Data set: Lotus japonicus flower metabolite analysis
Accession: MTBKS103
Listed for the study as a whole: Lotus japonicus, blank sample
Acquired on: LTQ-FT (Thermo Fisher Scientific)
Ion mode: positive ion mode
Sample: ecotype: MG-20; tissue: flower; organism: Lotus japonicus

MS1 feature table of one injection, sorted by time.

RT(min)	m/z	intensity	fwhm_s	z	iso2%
49.12	504.281	7.9e4	9	1	-
49.23	266.233	1.3e5	25	-	-
49.23	986.412	7.6e4	8	1	16
49.25	207.160	6.8e4	2	-	-
49.27	633.294	1.2e5	11	-	-
49.31	678.353	1.1e5	10	-	-
49.33	554.319	3.2e5	10	1	5
49.33	537.292	8.7e4	10	1	-
49.37	266.233	1.4e5	19	-	-
49.50	240.180	8.6e4	2	-	-
49.54	362.135	2.4e5	11	1	-
49.54	379.162	2.0e5	12	1	-
49.89	266.233	1.2e5	26	-	-
49.91	488.177	8.7e4	10	1	-
49.94	973.505	8.8e4	9	1	21
